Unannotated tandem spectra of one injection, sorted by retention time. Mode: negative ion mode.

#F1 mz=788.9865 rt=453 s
78.958 ... 18 / 300.046 ... 281 / 301.050 ... 18 /
322.011 ... 18 / 323.023 ... 96 / 384.953 ... 18 /
384.981 ... 88 / 402.992 ... 52 / 464.943 ... 401 /
465.944 ... 18 / 465.965 ... 18 / 482.957 ... 35 /
565.040 ... 18 / 625.014 ... 18 / 629.032 ... 35 /
629.064 ... 35 / 691.001 ... 88 / 691.023 ... 111 /
709.001 ... 18 / 709.020 ... 18 / 770.990 ... 35 /
788.991 ... 1000

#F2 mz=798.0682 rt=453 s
300.041 ... 24 / 301.048 ... 24 / 323.021 ... 97 /
323.036 ... 73 / 384.970 ... 24 / 402.989 ... 24 /
464.946 ... 73 / 464.965 ... 24 / 565.050 ... 1000 /
566.029 ... 49 / 566.050 ... 49 / 569.039 ... 24 /
586.983 ... 24 / 587.017 ... 188 / 629.053 ... 24 /
666.957 ... 24 / 666.976 ... 49 / 667.019 ... 24 /
691.008 ... 24 / 788.975 ... 121 / 788.999 ... 97 /
789.950 ... 24

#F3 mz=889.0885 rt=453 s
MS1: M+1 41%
78.958 ... 25 / 96.975 ... 13 / 158.925 ... 13 /
259.023 ... 13 / 300.051 ... 13 / 323.026 ... 115 /
384.995 ... 13 / 402.997 ... 188 / 403.993 ... 25 /
421.065 ... 13 / 424.972 ... 13 / 482.942 ... 13 /
485.075 ... 13 / 563.258 ... 13 / 565.047 ... 1000 /
565.999 ... 13 / 566.039 ... 78 / 566.110 ... 13 /
587.017 ... 25 / 588.012 ... 13 / 647.134 ... 38 /
667.005 ... 13 / 686.955 ... 13 / 727.097 ... 38 /
727.123 ... 51 / 788.999 ... 13 / 789.026 ... 13 /
879.882 ... 25

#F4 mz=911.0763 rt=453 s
323.026 ... 71 / 403.000 ... 146 / 403.020 ... 24 /
424.984 ... 71 / 485.072 ... 24 / 504.925 ... 24 /
506.132 ... 24 / 563.272 ... 24 / 565.044 ... 1000 /
565.084 ... 46 / 565.121 ... 24 / 566.036 ... 47 /
566.063 ... 47 / 587.031 ... 750 / 587.998 ... 24 /
588.043 ... 94 / 666.987 ... 71 / 667.016 ... 24 /
669.009 ... 47 / 669.046 ... 222 / 669.078 ... 24 /
689.956 ... 24 / 749.000 ... 71 / 749.039 ... 47 /
889.097 ... 24 / 889.126 ... 94 / 890.157 ... 24

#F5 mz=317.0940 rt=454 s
59.016 ... 33 / 78.957 ... 1000 / 82.030 ... 33 /
96.968 ... 98 / 101.067 ... 33 / 102.054 ... 65 /
127.059 ... 65 / 128.038 ... 602 / 143.085 ... 33 /
143.117 ... 33 / 146.045 ... 98 / 169.102 ... 98 /
188.059 ... 33 / 195.077 ... 98 / 213.087 ... 65 /
300.034 ... 33

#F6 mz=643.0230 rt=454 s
78.959 ... 18 / 96.969 ... 20 / 210.998 ... 18 /
241.013 ... 56 / 280.027 ... 10 / 320.981 ... 18 /
323.026 ... 1000 / 364.978 ... 14 / 382.990 ... 84 /
384.978 ... 53 / 401.008 ... 13 / 402.994 ... 20 /
565.044 ... 326 / 588.990 ... 27 / 606.995 ... 26 /
625.018 ... 30 / 625.042 ... 14

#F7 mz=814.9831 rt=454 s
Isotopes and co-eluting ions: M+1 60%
305.003 ... 20 / 323.026 ... 100 / 323.041 ... 40 /
364.992 ... 20 / 382.987 ... 80 / 384.978 ... 20 /
400.986 ... 20 / 403.003 ... 60 / 410.977 ... 20 /
410.994 ... 20 / 489.949 ... 40 / 490.907 ... 60 /
490.951 ... 385 / 490.994 ... 20 / 491.948 ... 20 /
565.010 ... 40 / 565.030 ... 128 / 565.067 ... 40 /
566.036 ... 40 / 573.035 ... 20 / 588.956 ... 20 /
588.997 ... 20 / 606.991 ... 20 / 625.007 ... 40 /
643.001 ... 40 / 683.953 ... 40 / 717.004 ... 40 /
814.983 ... 1000

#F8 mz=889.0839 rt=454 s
323.023 ... 58 / 402.997 ... 98 / 485.069 ... 12 /
565.050 ... 1000 / 565.121 ... 16 / 566.050 ... 57 /
727.101 ... 20 / 814.983 ... 12 / 879.874 ... 12

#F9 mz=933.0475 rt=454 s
323.026 ... 75 / 402.972 ... 15 / 402.997 ... 60 /
446.942 ... 15 / 565.044 ... 402 / 566.023 ... 15 /
566.053 ... 30 / 587.024 ... 75 / 608.859 ... 30 /
608.883 ... 30 / 608.904 ... 15 / 608.994 ... 30 /
666.990 ... 30 / 678.090 ... 15 / 688.975 ... 75 /
689.993 ... 15 / 691.023 ... 45 / 692.061 ... 15 /
834.923 ... 30 / 889.080 ... 15 / 889.122 ... 30 /
889.159 ... 30 / 889.528 ... 15 / 914.906 ... 15 /
915.016 ... 30 / 915.918 ... 15 / 931.141 ... 15 /
933.050 ... 1000

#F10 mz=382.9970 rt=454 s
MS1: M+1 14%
59.015 ... 200 / 78.958 ... 1000 / 96.968 ... 200 /
101.028 ... 400 / 102.058 ... 200 / 128.035 ... 800 /
161.038 ... 200 / 171.006 ... 200 / 178.887 ... 400 /
192.987 ... 200 / 213.085 ... 200 / 243.024 ... 200 /
323.094 ... 200

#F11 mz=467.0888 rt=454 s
74.027 ... 130 / 78.960 ... 652 / 84.047 ... 130 /
86.023 ... 130 / 96.955 ... 130 / 96.969 ... 261 /
105.995 ... 130 / 128.035 ... 391 / 128.042 ... 130 /
143.044 ... 261 / 146.045 ... 130 / 153.062 ... 130 /
158.931 ... 391 / 160.000 ... 261 / 162.022 ... 652 /
169.062 ... 391 / 175.022 ... 261 / 176.935 ... 130 /
179.040 ... 261 / 185.055 ... 261 / 197.057 ... 522 /
208.065 ... 261 / 211.077 ... 130 / 256.959 ... 261 /
272.078 ... 261 / 272.094 ... 261 / 304.058 ... 1000 /
382.993 ... 261

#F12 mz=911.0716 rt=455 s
210.998 ... 26 / 241.013 ... 13 / 280.020 ... 13 /
300.044 ... 39 / 320.970 ... 13 / 322.021 ... 13 /
323.025 ... 1000 / 324.031 ... 39 / 384.989 ... 39 /
402.994 ... 65 / 424.978 ... 13 / 485.077 ... 13 /
565.050 ... 501 / 566.029 ... 13 / 586.180 ... 13 /
587.041 ... 479 / 588.015 ... 65 / 588.032 ... 26 /
647.105 ... 13 / 647.144 ... 13 / 666.975 ... 26 /
666.993 ... 26 / 669.027 ... 26 / 669.070 ... 13 /
688.944 ... 13 / 749.015 ... 52 / 749.030 ... 52 /
911.071 ... 524

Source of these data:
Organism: Homo sapiens
Instrument: ABI Sciex 6600 TripleTOF
Strain: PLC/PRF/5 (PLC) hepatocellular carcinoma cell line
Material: Cultured cells
Genotype: wild type
Sample: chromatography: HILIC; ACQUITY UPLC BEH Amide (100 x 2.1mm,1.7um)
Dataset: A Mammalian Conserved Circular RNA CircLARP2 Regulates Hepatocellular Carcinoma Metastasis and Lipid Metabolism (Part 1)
